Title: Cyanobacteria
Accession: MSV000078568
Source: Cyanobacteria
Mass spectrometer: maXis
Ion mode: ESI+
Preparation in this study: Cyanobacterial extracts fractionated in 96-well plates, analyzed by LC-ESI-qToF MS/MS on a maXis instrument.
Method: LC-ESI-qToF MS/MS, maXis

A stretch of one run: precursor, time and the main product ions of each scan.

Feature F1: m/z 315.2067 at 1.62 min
101.0042 (29) 125.0611 (24) 141.0760 (24) 145.0189 (27)
158.9623 (39) 162.9714 (29) 178.9560 (28) 185.0017 (34)
206.9894 (36) 219.1363 (30) 223.9484 (30) 234.9753 (32)
235.0546 (27) 235.9859 (25) 250.8751 (27) 252.9720 (43)
254.9441 (26) 255.9108 (26) 273.1530 (26) 277.2125 (29)
307.1299 (32) 313.2079 (100)

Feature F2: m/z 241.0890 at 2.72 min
99.0763 (21) 125.0348 (21) 127.0361 (19) 127.0698 (18)
137.0598 (21) 145.0985 (18) 162.9742 (100) 163.9799 (27)
166.0950 (19) 179.0408 (21) 180.9885 (24) 183.0644 (24)
187.0267 (22) 188.0320 (19) 193.1214 (24) 196.0299 (19)
200.9831 (20) 201.9489 (23) 209.0160 (18) 217.0157 (22)
233.0556 (19) 233.2136 (19)

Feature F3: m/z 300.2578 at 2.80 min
111.0821 (100) 129.0782 (54) 134.0611 (55) 139.1101 (55)
140.1429 (55) 162.9750 (95) 171.1249 (59) 180.9844 (86)
209.1482 (68) 211.0603 (55) 220.1019 (71) 223.0963 (80)
231.2124 (58) 237.1066 (96) 240.9881 (98) 241.1046 (64)
257.2496 (75) 264.7423 (58) 265.1050 (83) 272.1082 (69)
282.1678 (70) 298.1261 (94)

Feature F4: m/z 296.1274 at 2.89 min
96.0814 (9) 97.0257 (9) 100.0474 (11) 111.0489 (9)
133.0303 (9) 145.0894 (10) 155.0840 (9) 179.1132 (12)
184.0623 (9) 215.1030 (10) 219.0967 (34) 220.1111 (37)
221.1141 (27) 235.1293 (38) 246.0658 (12) 248.1448 (39)
249.1487 (15) 250.1567 (15) 251.1595 (10) 278.1412 (14)
280.1568 (13) 294.1863 (100)

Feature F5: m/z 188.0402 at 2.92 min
107.0837 (60) 108.0936 (37) 109.1012 (37) 109.9925 (35)
116.0306 (34) 128.0850 (37) 133.0623 (40) 140.1079 (33)
144.0200 (37) 144.0788 (92) 145.1001 (60) 148.0665 (35)
148.9539 (44) 151.0544 (33) 157.0400 (32) 158.0089 (32)
162.0434 (33) 171.0082 (37) 173.0268 (100) 173.1169 (35)
177.1003 (37) 186.0910 (53)

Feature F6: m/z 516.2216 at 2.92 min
56.8906 (11) 122.0299 (9) 156.1387 (9) 198.1112 (11)
215.1064 (12) 237.1317 (10) 241.1087 (25) 242.9607 (10)
251.0183 (11) 265.1349 (9) 280.1169 (10) 305.9229 (10)
312.1170 (10) 346.1274 (10) 355.1894 (9) 374.1454 (13)
382.1672 (9) 395.1380 (10) 426.1656 (9) 496.2217 (16)
498.2367 (9) 514.2354 (100)

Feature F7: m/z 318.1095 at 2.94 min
95.0486 (39) 121.1020 (48) 126.0606 (37) 129.0695 (41)
150.0901 (38) 161.0546 (44) 161.0950 (49) 162.9760 (93)
165.0969 (55) 179.0332 (40) 189.1219 (39) 237.0399 (47)
239.1274 (48) 240.9893 (67) 241.0996 (100) 243.1376 (41)
253.1918 (38) 257.1487 (39) 259.0885 (43) 290.1010 (40)
316.1224 (61) 316.2325 (75)

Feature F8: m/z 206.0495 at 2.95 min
94.9962 (2) 103.0507 (3) 117.0745 (2) 130.0637 (3)
147.0275 (2) 149.0956 (3) 154.0645 (4) 155.0760 (3)
166.9967 (2) 171.0265 (3) 173.0291 (14) 174.0423 (3)
175.0255 (3) 176.0719 (2) 179.0465 (2) 186.0357 (9)
187.0428 (4) 188.0527 (100) 189.0553 (13) 190.0455 (5)
196.1001 (2) 196.1279 (2)

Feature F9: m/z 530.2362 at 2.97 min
255.1193 (51) 256.1212 (11) 257.1966 (6) 275.0255 (6)
290.1010 (8) 291.1796 (6) 295.1539 (9) 296.1470 (21)
297.1652 (9) 303.1177 (10) 309.1633 (6) 315.1066 (10)
403.1636 (9) 412.1862 (6) 454.2223 (7) 472.1935 (6)
474.1966 (8) 489.2316 (6) 512.2148 (7) 522.7164 (7)
527.2471 (8) 528.2552 (100)

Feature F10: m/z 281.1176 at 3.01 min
99.0448 (36) 147.0876 (34) 150.9713 (37) 162.9742 (34)
166.1005 (34) 169.0132 (37) 172.9730 (38) 181.0962 (36)
181.1263 (42) 182.1149 (34) 192.0974 (34) 205.1297 (54)
223.0953 (100) 236.0758 (37) 239.0873 (45) 240.1005 (36)
250.0641 (34) 252.1354 (61) 253.1518 (55) 262.1691 (39)
263.1283 (45) 279.1522 (70)

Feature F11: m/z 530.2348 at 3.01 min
123.0855 (8) 143.1164 (8) 155.0888 (7) 219.1433 (8)
255.1182 (14) 256.1219 (12) 289.1256 (9) 313.1195 (9)
315.1017 (10) 316.0237 (7) 334.1303 (8) 340.0590 (8)
360.1424 (10) 443.2305 (8) 472.1857 (9) 503.2378 (7)
510.2312 (8) 510.2499 (9) 513.2807 (8) 527.2520 (10)
528.2533 (100) 528.3160 (15)

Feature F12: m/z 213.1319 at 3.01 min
129.0265 (85) 137.0973 (56) 142.0473 (79) 143.0450 (64)
144.0390 (72) 146.9935 (73) 149.0981 (55) 149.1336 (100)
155.0863 (63) 162.0281 (71) 165.0252 (61) 167.0774 (72)
171.1071 (77) 172.0870 (60) 180.0568 (60) 184.0918 (76)
193.1052 (72) 195.0914 (60) 206.0499 (61) 207.1423 (73)
207.9477 (63) 211.1128 (92)

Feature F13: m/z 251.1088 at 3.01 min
133.0210 (34) 141.9715 (43) 147.0798 (68) 173.0934 (35)
178.1689 (41) 180.0788 (34) 180.0995 (34) 187.1168 (71)
196.1741 (45) 197.1015 (42) 199.1121 (35) 201.0230 (41)
204.1124 (35) 206.1184 (36) 209.1142 (35) 209.1631 (51)
217.1129 (36) 223.0276 (34) 232.1359 (60) 233.1542 (57)
249.1440 (100) 249.1965 (38)

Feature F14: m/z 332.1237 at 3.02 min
135.0457 (48) 137.0996 (44) 142.0402 (46) 173.1300 (46)
174.0895 (45) 181.1022 (42) 186.0569 (40) 193.0803 (43)
213.1245 (47) 224.1581 (46) 228.1495 (46) 235.1291 (41)
237.1071 (50) 244.0905 (100) 245.0648 (42) 247.1466 (56)
249.0834 (42) 267.1732 (54) 272.1097 (41) 299.2434 (51)
308.8215 (50) 316.1510 (65)

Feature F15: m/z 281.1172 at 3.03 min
113.0579 (53) 133.1012 (32) 143.0878 (35) 144.9598 (35)
153.1277 (31) 173.1535 (33) 188.0733 (36) 197.0948 (32)
200.1072 (30) 202.0897 (35) 205.1344 (50) 206.1428 (36)
210.0935 (40) 217.1261 (40) 223.0961 (100) 234.1294 (32)
239.0895 (95) 240.1313 (42) 255.1456 (36) 263.1279 (51)
279.1597 (42) 279.1921 (41)

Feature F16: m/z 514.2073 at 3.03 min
130.0409 (14) 141.0956 (13) 167.0685 (13) 185.0892 (14)
189.1102 (13) 197.1377 (12) 230.1190 (15) 241.1078 (14)
254.1181 (16) 255.1215 (13) 267.0756 (13) 287.0420 (13)
305.0777 (13) 340.1616 (16) 359.1805 (17) 374.1620 (16)
383.1712 (14) 448.1910 (13) 494.2099 (13) 497.3265 (13)
498.2442 (18) 512.2263 (100)

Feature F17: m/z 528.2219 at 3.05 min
130.0885 (29) 181.0218 (27) 219.0990 (49) 251.1237 (38)
265.1016 (35) 281.1314 (32) 290.0981 (38) 299.1021 (36)
299.1823 (37) 328.1093 (28) 336.1333 (27) 337.1787 (29)
359.1772 (36) 444.1941 (30) 470.1715 (29) 472.1947 (66)
486.2020 (29) 500.2388 (43) 501.2661 (31) 510.2369 (33)
525.2827 (33) 526.2419 (100)

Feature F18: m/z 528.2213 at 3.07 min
107.0864 (10) 150.0559 (10) 157.0848 (10) 267.1208 (12)
267.1559 (16) 269.1342 (12) 277.1974 (9) 281.1371 (14)
283.0855 (13) 297.1579 (11) 306.1595 (12) 333.1103 (12)
356.1799 (9) 362.1548 (9) 402.1891 (12) 472.1892 (24)
485.1667 (11) 486.2126 (14) 510.2421 (13) 511.2450 (11)
525.2867 (12) 526.2405 (100)

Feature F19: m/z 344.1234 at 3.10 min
164.0887 (30) 165.0995 (35) 175.1119 (36) 177.0846 (34)
179.1025 (33) 183.1026 (36) 189.1254 (30) 205.0871 (31)
215.0482 (30) 223.0991 (34) 225.1543 (39) 238.1163 (36)
239.0475 (32) 240.2315 (100) 260.1662 (49) 267.1583 (84)
269.1342 (68) 282.1286 (33) 293.1726 (34) 309.2310 (33)
313.0846 (33) 327.2010 (38)

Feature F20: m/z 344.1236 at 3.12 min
57.0408 (52) 131.0914 (41) 135.0804 (40) 135.1165 (42)
137.0555 (44) 141.0685 (48) 165.0560 (46) 173.1013 (44)
177.1243 (40) 181.0997 (43) 187.0952 (39) 203.1075 (40)
204.1324 (45) 212.1115 (42) 214.0574 (45) 240.2340 (100)
249.1590 (45) 265.1734 (97) 266.1792 (41) 267.1735 (44)
269.1349 (57) 329.1551 (40)

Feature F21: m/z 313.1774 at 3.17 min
95.0874 (21) 125.0996 (26) 130.1635 (19) 160.1142 (17)
161.0996 (19) 178.0761 (17) 182.0379 (18) 184.1297 (18)
189.0952 (19) 203.0536 (18) 216.9752 (18) 223.0841 (17)
231.1348 (18) 233.1152 (70) 237.1430 (100) 247.0960 (20)
263.1495 (18) 265.2109 (24) 275.2004 (18) 289.1697 (18)
293.1806 (24) 311.1527 (44)

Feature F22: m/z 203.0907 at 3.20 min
73.9699 (36) 121.0670 (32) 134.0833 (39) 145.1013 (35)
148.0230 (36) 150.0487 (45) 155.9772 (37) 158.1140 (32)
162.9751 (48) 174.0514 (100) 175.0662 (33) 175.1465 (33)
177.1375 (32) 180.9819 (31) 181.0220 (32) 182.0809 (45)
183.0837 (31) 187.1251 (31) 188.0734 (33) 190.0788 (35)
191.0770 (33) 201.0513 (32)

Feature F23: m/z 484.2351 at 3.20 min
111.0782 (56) 135.0816 (60) 148.0205 (57) 149.0584 (69)
166.1365 (55) 185.0975 (63) 214.1097 (55) 257.1295 (68)
261.0880 (56) 265.1776 (55) 296.9592 (55) 297.1668 (74)
322.1509 (56) 327.8647 (58) 336.1884 (76) 346.2102 (55)
395.1342 (60) 421.2594 (56) 437.1695 (57) 452.2484 (100)
468.2499 (68) 481.2635 (58)

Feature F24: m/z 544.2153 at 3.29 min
119.0827 (7) 255.1229 (7) 303.0753 (7) 304.1162 (10)
322.1694 (8) 332.1428 (12) 342.1675 (10) 357.1712 (11)
358.1586 (10) 386.1559 (12) 444.2186 (11) 472.1966 (15)
481.2396 (12) 486.2050 (100) 487.2100 (30) 488.2114 (10)
499.2131 (9) 500.2246 (66) 501.2262 (13) 514.2333 (14)
542.2300 (26) 542.2948 (7)

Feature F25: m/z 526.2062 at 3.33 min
131.0842 (37) 136.0484 (40) 150.0288 (39) 161.0947 (42)
189.0784 (38) 216.0905 (54) 232.0998 (50) 260.1559 (43)
278.0997 (45) 289.1387 (41) 302.1324 (37) 311.2593 (51)
359.1874 (79) 386.1167 (42) 410.2404 (43) 441.1587 (37)
472.1909 (49) 482.2088 (44) 486.2063 (100) 499.2666 (38)
501.2646 (41) 510.2424 (79)

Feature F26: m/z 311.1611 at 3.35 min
98.0592 (32) 105.0782 (32) 129.0727 (39) 156.0914 (31)
180.0915 (34) 193.1134 (33) 197.0483 (39) 197.0794 (100)
215.0509 (38) 221.1181 (31) 227.1737 (31) 227.2067 (35)
245.1893 (35) 247.0840 (49) 250.9709 (32) 255.1742 (37)
261.1537 (42) 263.0428 (35) 267.0732 (58) 291.0537 (31)
309.1232 (55) 309.1991 (84)

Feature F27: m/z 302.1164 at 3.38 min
91.0662 (79) 123.1203 (77) 130.0614 (74) 132.0887 (84)
149.0608 (95) 158.0940 (77) 161.0976 (98) 164.0912 (88)
164.9589 (93) 194.0936 (77) 203.1046 (82) 216.0442 (95)
221.1005 (95) 226.0897 (89) 226.1525 (75) 241.2396 (82)
244.1065 (86) 259.1819 (74) 261.1171 (75) 272.1460 (86)
272.2182 (95) 287.1713 (100)

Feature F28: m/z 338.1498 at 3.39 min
98.0670 (47) 117.0743 (100) 119.0879 (55) 135.1196 (45)
143.0759 (47) 160.0620 (52) 183.0055 (50) 183.1078 (45)
197.0791 (47) 198.1055 (44) 207.0964 (47) 213.0743 (60)
223.1731 (47) 229.1542 (49) 235.1504 (56) 241.1096 (49)
259.1369 (53) 261.1448 (82) 274.1812 (75) 280.0435 (48)
281.1099 (45) 296.1504 (46)

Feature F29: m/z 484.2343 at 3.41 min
121.0602 (7) 129.0693 (8) 181.0244 (8) 190.0949 (9)
227.0656 (8) 236.1734 (7) 237.1467 (8) 241.0600 (10)
266.0521 (7) 280.0965 (7) 281.2098 (8) 285.1505 (8)
290.0903 (8) 291.0501 (8) 311.1837 (8) 312.1939 (8)
342.0832 (12) 343.1364 (9) 363.1221 (9) 403.2828 (8)
409.9547 (8) 482.2499 (100)

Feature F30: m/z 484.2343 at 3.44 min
145.1011 (34) 157.1097 (31) 163.0808 (46) 169.1037 (36)
220.0188 (36) 223.1077 (31) 231.1372 (33) 239.0595 (41)
280.0966 (31) 302.1359 (32) 333.1380 (32) 407.1800 (38)
415.2491 (31) 418.2425 (34) 420.1000 (32) 425.2375 (35)
428.2173 (32) 463.1331 (31) 466.2496 (35) 477.2777 (38)
481.2580 (37) 482.2550 (100)

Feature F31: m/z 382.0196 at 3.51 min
107.0451 (4) 129.0677 (8) 137.1018 (6) 150.1337 (4)
161.1301 (6) 176.1457 (6) 177.1467 (5) 178.1564 (9)
179.1580 (4) 250.1388 (11) 278.1389 (100) 279.1415 (22)
300.1195 (37) 302.1364 (27) 303.0347 (4) 303.1436 (5)
335.1781 (4) 338.0898 (5) 342.0473 (6) 379.2479 (10)
380.0456 (94) 380.2486 (10)

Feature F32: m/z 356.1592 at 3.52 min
129.0738 (15) 162.0899 (21) 174.0761 (24) 178.0839 (34)
178.1223 (59) 179.0921 (60) 188.1412 (19) 206.1483 (21)
213.0654 (16) 218.1543 (30) 234.1491 (32) 260.1304 (16)
270.0424 (18) 279.1383 (25) 282.0946 (15) 306.9116 (16)
313.1381 (16) 314.0747 (29) 340.0532 (100) 340.1209 (16)
341.0567 (19) 342.0506 (31)

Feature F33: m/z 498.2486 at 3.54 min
177.0896 (44) 196.0330 (49) 215.0975 (47) 232.0971 (40)
241.1034 (39) 242.1177 (39) 246.1154 (42) 253.1314 (38)
260.0920 (43) 290.0938 (50) 294.0108 (50) 301.1910 (57)
351.1733 (39) 370.1740 (42) 374.1658 (42) 396.1825 (47)
423.1108 (39) 475.9963 (38) 480.2288 (71) 480.2762 (79)
496.2243 (62) 496.2662 (100)

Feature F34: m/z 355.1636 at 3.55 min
93.0726 (7) 107.0885 (11) 110.0676 (8) 164.1420 (10)
165.0942 (6) 178.0856 (16) 178.1206 (33) 192.1028 (9)
192.1414 (8) 218.1507 (8) 234.1472 (16) 261.1038 (6)
261.1366 (13) 279.1950 (12) 281.0798 (7) 312.0597 (7)
314.0684 (7) 328.1490 (7) 330.0770 (7) 338.9077 (7)
340.0525 (100) 351.0280 (6)

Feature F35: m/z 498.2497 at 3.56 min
95.0853 (19) 133.0966 (15) 139.0657 (17) 155.0937 (15)
163.1163 (15) 164.0298 (16) 194.0629 (18) 195.0480 (15)
258.1799 (17) 258.2854 (16) 262.0820 (16) 277.1773 (16)
340.0330 (15) 351.1397 (16) 356.0558 (15) 373.9464 (18)
411.2368 (15) 411.3700 (15) 433.7230 (16) 481.2384 (27)
495.2475 (19) 496.2611 (100)

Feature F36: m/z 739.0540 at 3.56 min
156.0764 (6) 256.1284 (8) 278.1364 (46) 279.1390 (8)
300.1227 (26) 313.1333 (6) 359.0731 (5) 377.2200 (6)
379.0887 (6) 379.2416 (9) 379.9569 (6) 380.0453 (100)
380.2556 (12) 381.0488 (28) 381.2610 (17) 382.0444 (99)
383.0431 (16) 383.1712 (5) 400.0555 (8) 538.0699 (5)
571.2603 (6) 737.0956 (7)

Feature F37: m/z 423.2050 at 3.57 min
136.1158 (6) 148.1180 (5) 163.0706 (5) 197.9262 (5)
206.1524 (7) 228.0531 (6) 243.0996 (5) 250.1444 (9)
252.0278 (5) 267.2023 (6) 272.1227 (7) 278.1372 (66)
279.1402 (18) 282.1549 (5) 300.1216 (21) 343.2361 (7)
380.0451 (59) 381.0487 (27) 382.0434 (100) 383.0453 (23)
385.0583 (5) 421.1486 (5)

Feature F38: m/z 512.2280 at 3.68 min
107.0864 (12) 114.0671 (12) 125.0950 (13) 132.1045 (14)
138.0540 (15) 155.1085 (12) 179.0710 (15) 218.0812 (12)
249.1837 (15) 325.0746 (12) 333.0435 (15) 340.1504 (14)
344.1357 (23) 346.1244 (26) 373.6771 (13) 387.1186 (13)
422.2027 (12) 428.1823 (12) 481.3154 (13) 494.2423 (15)
510.2470 (100) 510.3396 (19)

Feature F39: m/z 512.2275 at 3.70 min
197.0284 (15) 220.0855 (15) 234.0731 (16) 240.0969 (14)
263.1534 (14) 307.1589 (14) 311.9300 (14) 314.1195 (16)
326.8236 (14) 331.1468 (16) 370.1609 (15) 388.2228 (16)
397.2083 (15) 412.2254 (16) 422.1899 (15) 430.5089 (14)
458.9954 (15) 480.2366 (19) 497.2347 (23) 507.9506 (18)
508.2332 (16) 510.2500 (100)

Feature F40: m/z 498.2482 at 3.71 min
105.0719 (19) 131.0454 (21) 162.0633 (20) 179.0674 (18)
201.0931 (22) 204.0580 (23) 214.9776 (20) 239.1699 (18)
251.1723 (19) 281.1728 (18) 288.1313 (19) 297.0990 (19)
317.1629 (26) 341.0128 (18) 350.3456 (22) 356.1417 (21)
367.1631 (18) 372.1743 (19) 382.1547 (21) 386.4138 (19)
480.2443 (27) 496.2605 (100)

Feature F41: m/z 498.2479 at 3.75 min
131.0798 (7) 149.0607 (8) 173.1352 (9) 220.0779 (8)
221.1181 (7) 229.0398 (8) 230.0949 (7) 238.0332 (8)
289.1276 (8) 314.0989 (8) 317.1068 (8) 319.1046 (7)
330.1380 (7) 341.1604 (7) 341.1985 (7) 386.1095 (9)
398.1930 (8) 399.2697 (8) 418.7229 (9) 480.2258 (11)
495.4470 (8) 496.2301 (100)

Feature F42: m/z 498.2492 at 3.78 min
121.0997 (14) 153.0366 (13) 162.0610 (15) 191.1196 (11)
208.0940 (14) 209.0796 (13) 233.0469 (11) 243.1716 (11)
248.1422 (13) 315.1294 (11) 317.1777 (11) 321.1052 (12)
370.2315 (11) 404.1244 (13) 414.2727 (15) 427.1641 (11)
450.2278 (11) 480.2350 (16) 493.3943 (11) 495.2035 (20)
496.2282 (58) 496.2631 (100)

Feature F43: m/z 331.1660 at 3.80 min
103.0545 (24) 107.0843 (28) 141.0790 (22) 153.0931 (25)
155.1109 (26) 175.0708 (21) 179.1208 (21) 192.0834 (22)
204.1008 (21) 207.1186 (22) 217.0921 (24) 227.0266 (22)
251.1633 (41) 261.0779 (22) 263.7433 (25) 289.0407 (25)
293.2026 (22) 309.0380 (21) 315.1960 (30) 317.0888 (21)
324.1891 (21) 329.1716 (100)

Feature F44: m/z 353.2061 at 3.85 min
117.0721 (16) 133.0666 (22) 137.0947 (22) 165.0878 (100)
179.1057 (25) 179.1500 (17) 181.0752 (17) 195.1285 (16)
207.1328 (17) 219.1724 (25) 233.1164 (19) 235.1304 (75)
236.1331 (35) 240.1063 (24) 251.1231 (17) 264.2091 (16)
266.1007 (16) 307.2183 (23) 310.3088 (18) 311.1225 (18)
335.2230 (40) 351.2153 (33)

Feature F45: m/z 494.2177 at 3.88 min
135.0547 (89) 161.1048 (84) 163.1075 (81) 177.0736 (91)
197.1040 (77) 199.0192 (91) 260.0822 (88) 261.0650 (96)
292.2086 (93) 308.0349 (86) 321.1240 (100) 331.9911 (86)
364.1464 (91) 378.1864 (77) 423.2742 (77) 424.1580 (77)
424.2080 (91) 440.2430 (93) 442.2711 (84) 474.2309 (79)
492.0246 (81) 492.2133 (79)

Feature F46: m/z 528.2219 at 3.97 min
106.0252 (19) 175.0700 (23) 192.0560 (23) 232.1002 (20)
234.0746 (23) 260.1210 (22) 289.1289 (22) 321.1166 (19)
341.0943 (20) 355.0467 (22) 360.1409 (100) 361.1440 (20)
362.1567 (58) 363.1732 (29) 435.0999 (20) 468.2065 (19)
469.2181 (20) 478.2679 (20) 483.0064 (20) 486.1993 (24)
494.2413 (27) 526.2369 (22)

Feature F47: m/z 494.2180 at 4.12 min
107.0473 (47) 122.0342 (57) 159.0760 (47) 236.9876 (57)
239.1703 (53) 295.1879 (100) 318.1262 (49) 330.1525 (50)
361.7248 (58) 386.2189 (68) 391.1771 (49) 412.2262 (52)
414.2263 (48) 419.2524 (48) 424.9054 (75) 425.6891 (49)
451.8461 (48) 452.1634 (49) 466.5505 (47) 478.2180 (48)
492.2389 (52) 492.3912 (59)

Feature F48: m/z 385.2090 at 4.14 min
87.1096 (51) 105.0639 (48) 107.0844 (53) 119.0829 (56)
143.0831 (55) 145.1203 (52) 146.1047 (62) 149.0656 (67)
150.1387 (49) 159.1187 (52) 173.0122 (51) 185.9917 (48)
231.1585 (49) 235.0558 (54) 247.1215 (54) 251.1759 (54)
273.0926 (62) 279.2217 (53) 304.1645 (49) 307.1858 (100)
369.3286 (69) 383.2920 (71)

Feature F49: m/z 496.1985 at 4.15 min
122.0320 (8) 199.0616 (9) 209.0451 (7) 220.9525 (8)
223.0988 (9) 260.1531 (8) 274.1239 (8) 277.1576 (7)
279.9403 (7) 290.0973 (15) 297.1853 (8) 318.1281 (8)
321.1292 (8) 344.1469 (18) 350.1936 (7) 362.1525 (10)
399.0908 (8) 449.0727 (8) 466.2615 (10) 478.2520 (8)
493.1203 (9) 494.2468 (100)

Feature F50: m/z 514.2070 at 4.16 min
106.0246 (19) 122.0322 (34) 136.0122 (17) 147.0764 (19)
165.0390 (36) 194.0429 (28) 207.0510 (16) 231.0952 (35)
275.1122 (23) 276.1166 (16) 288.1199 (54) 289.1270 (42)
321.1187 (17) 322.1179 (16) 344.1478 (33) 345.1530 (16)
373.1464 (23) 414.1935 (14) 442.1824 (68) 496.2267 (22)
511.2496 (19) 512.2610 (100)

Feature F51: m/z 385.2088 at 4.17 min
93.0726 (58) 123.1180 (51) 131.0867 (69) 135.0780 (63)
160.0612 (55) 161.1303 (51) 164.0350 (55) 175.1148 (51)
177.1320 (59) 195.0954 (51) 202.0706 (52) 206.1241 (63)
207.1325 (76) 214.1358 (57) 239.9371 (72) 282.1083 (52)
289.1797 (53) 305.0708 (55) 307.1830 (67) 308.1866 (65)
325.2107 (100) 354.2412 (62)

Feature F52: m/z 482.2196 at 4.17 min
99.0448 (68) 111.0446 (65) 172.9860 (77) 255.1488 (77)
257.1485 (71) 262.1111 (66) 267.1700 (74) 271.0932 (82)
272.1196 (66) 277.1113 (63) 315.1577 (76) 347.1658 (61)
350.2234 (65) 361.1839 (68) 382.0738 (60) 403.0515 (63)
404.2346 (60) 419.1669 (71) 423.2011 (68) 425.2624 (58)
456.2171 (71) 480.2283 (100)

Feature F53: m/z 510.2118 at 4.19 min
122.0337 (51) 133.1013 (52) 146.0302 (42) 156.0990 (43)
161.0420 (47) 182.0782 (39) 193.0822 (42) 206.0871 (51)
231.0926 (44) 244.1469 (41) 285.0736 (52) 289.1314 (48)
321.1203 (100) 330.1477 (54) 335.1303 (56) 358.1617 (65)
442.1830 (87) 467.0366 (45) 478.2558 (39) 507.2974 (60)
508.2351 (56) 508.3600 (45)

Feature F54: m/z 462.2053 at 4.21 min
119.0830 (29) 157.0974 (27) 159.0786 (35) 196.9870 (27)
206.0271 (29) 211.0608 (36) 222.1372 (27) 293.1997 (35)
301.1119 (30) 332.1912 (27) 383.2688 (32) 385.2318 (100)
386.2436 (29) 394.2014 (27) 395.1606 (27) 404.1389 (26)
410.2212 (27) 416.2028 (27) 417.1532 (28) 433.1187 (29)
437.1528 (27) 460.3445 (27)

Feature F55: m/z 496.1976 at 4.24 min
125.0619 (39) 139.9920 (49) 141.0189 (33) 193.0739 (38)
194.0439 (40) 220.0930 (34) 226.9523 (34) 231.0983 (37)
247.1688 (43) 255.1746 (48) 274.1041 (47) 275.1100 (37)
287.1503 (38) 318.1265 (66) 323.1483 (36) 328.1136 (34)
331.1660 (40) 372.1411 (41) 373.1557 (65) 428.0987 (35)
445.1599 (41) 494.2458 (100)

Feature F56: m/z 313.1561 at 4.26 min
109.1024 (23) 133.0991 (23) 137.1416 (24) 149.0608 (54)
159.9985 (23) 188.0516 (28) 195.1352 (24) 196.9899 (26)
209.0827 (24) 222.0839 (27) 231.0921 (23) 237.2268 (26)
239.1754 (24) 269.2098 (25) 270.1127 (25) 272.1067 (23)
275.2046 (23) 293.2061 (100) 295.2235 (24) 309.0561 (26)
311.1832 (27) 311.2565 (25)

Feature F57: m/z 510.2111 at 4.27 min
106.0251 (48) 129.0672 (37) 134.0181 (45) 136.0334 (46)
209.0453 (33) 231.0980 (64) 253.9808 (34) 260.0892 (37)
275.1103 (46) 278.0960 (37) 288.1172 (96) 289.1299 (79)
321.1191 (46) 344.1486 (45) 386.1619 (40) 404.7992 (37)
408.2049 (39) 412.1703 (35) 442.1833 (100) 443.1889 (42)
483.5843 (36) 494.2503 (68)

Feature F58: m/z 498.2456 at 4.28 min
119.0310 (8) 137.0509 (7) 171.0111 (7) 175.0730 (11)
179.0494 (7) 189.1092 (7) 194.0427 (7) 195.0763 (8)
206.0873 (8) 275.1094 (10) 277.1085 (7) 289.1281 (7)
290.0945 (12) 293.0911 (8) 318.1277 (11) 331.1164 (7)
344.1479 (8) 372.1403 (12) 455.3089 (11) 456.2094 (7)
496.2314 (100) 496.3416 (9)

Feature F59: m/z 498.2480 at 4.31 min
106.0242 (10) 136.0141 (6) 205.0663 (7) 207.0969 (6)
226.9483 (9) 231.1003 (10) 233.8195 (7) 271.8216 (7)
274.1127 (7) 275.1131 (7) 280.0941 (7) 307.1020 (9)
317.1263 (11) 318.1292 (31) 331.1880 (9) 344.1491 (8)
370.1673 (6) 372.1369 (9) 373.1457 (11) 385.2429 (6)
495.2566 (7) 496.2309 (100)

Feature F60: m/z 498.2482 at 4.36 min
119.0332 (13) 121.9949 (16) 132.1071 (16) 140.0697 (14)
164.0353 (14) 173.0831 (14) 205.0700 (12) 206.1016 (13)
244.0912 (13) 266.2865 (12) 275.1125 (31) 278.1361 (13)
318.1295 (37) 320.1296 (13) 326.1417 (12) 329.1380 (18)
335.0843 (12) 412.2511 (15) 418.8824 (14) 479.2210 (13)
496.2300 (94) 496.2632 (100)

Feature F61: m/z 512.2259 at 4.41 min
136.0490 (45) 150.0235 (48) 178.0818 (34) 179.0589 (41)
209.0457 (45) 231.1019 (41) 249.0918 (42) 275.1107 (35)
289.1239 (100) 303.1466 (53) 321.1204 (39) 329.1023 (33)
335.1337 (39) 344.1490 (61) 358.1598 (46) 386.1851 (35)
388.1700 (39) 389.1739 (42) 412.2045 (39) 496.2664 (80)
497.2765 (41) 510.2474 (56)

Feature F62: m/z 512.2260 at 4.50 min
96.0446 (25) 106.0281 (28) 107.0868 (33) 165.0872 (24)
187.0276 (33) 203.0202 (34) 242.0846 (26) 288.1184 (28)
304.1162 (91) 331.0689 (26) 341.1580 (29) 341.2278 (28)
344.1523 (32) 345.1421 (26) 345.1564 (25) 358.1456 (37)
362.1534 (35) 412.2015 (27) 461.4308 (24) 495.2849 (25)
496.2641 (39) 510.2372 (100)

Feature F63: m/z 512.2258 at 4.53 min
110.0282 (33) 118.0822 (28) 122.0961 (28) 136.0165 (28)
164.0278 (28) 201.0403 (30) 247.1271 (33) 252.9675 (30)
290.1285 (42) 294.1515 (36) 305.1202 (34) 341.1613 (41)
341.2458 (30) 356.1394 (39) 373.1420 (30) 399.1872 (35)
402.1821 (35) 423.1752 (27) 424.4268 (32) 439.1943 (28)
509.3169 (28) 510.2421 (100)
